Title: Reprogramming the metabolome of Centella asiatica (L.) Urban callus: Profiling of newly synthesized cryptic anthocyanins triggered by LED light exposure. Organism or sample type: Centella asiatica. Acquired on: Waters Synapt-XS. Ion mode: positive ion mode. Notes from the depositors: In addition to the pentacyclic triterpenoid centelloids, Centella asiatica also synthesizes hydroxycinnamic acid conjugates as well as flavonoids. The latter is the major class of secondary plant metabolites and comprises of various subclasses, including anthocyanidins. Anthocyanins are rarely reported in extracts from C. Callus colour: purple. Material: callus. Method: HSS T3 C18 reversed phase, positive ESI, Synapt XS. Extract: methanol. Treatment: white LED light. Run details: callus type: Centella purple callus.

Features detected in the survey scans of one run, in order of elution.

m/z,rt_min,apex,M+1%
512.861,15.20,2.0e2,76
479.825,15.20,2.0e2,-
504.818,15.21,3.8e2,-
297.270,15.21,2.7e2,-
985.654,15.21,2.2e2,53
499.362,15.21,2.8e2,-
936.636,15.21,2.4e2,79
360.274,15.21,2.1e2,-
897.580,15.21,3.6e2,52
936.658,15.21,2.8e2,69
985.636,15.21,2.3e2,66
291.253,15.22,2.3e2,-
383.240,15.22,2.3e2,-
158.169,15.22,2.2e2,-
937.676,15.22,1.9e2,47
893.639,15.22,1.8e2,32
892.618,15.22,4.4e2,-
576.547,15.22,3.3e2,-
897.564,15.22,2.4e2,53
687.556,15.22,2.3e2,-
941.581,15.22,2.1e2,-
848.590,15.22,3.6e2,56
897.600,15.22,2.7e2,-
269.271,15.22,2.0e2,-
853.563,15.23,4.0e2,67
941.620,15.23,3.0e2,-
849.618,15.23,2.0e2,-
482.293,15.23,2.0e2,-
280.120,15.23,3.0e2,-
760.535,15.23,3.0e2,56
853.528,15.23,2.1e2,-
231.144,15.23,1.8e2,-
804.569,15.24,3.9e2,58
809.502,15.24,3.1e2,-
170.112,15.24,3.1e2,-
577.560,15.24,1.9e2,-
179.079,15.24,1.8e2,-
765.488,15.24,3.6e2,71
809.525,15.24,3.4e2,63
360.279,15.24,2.5e2,-
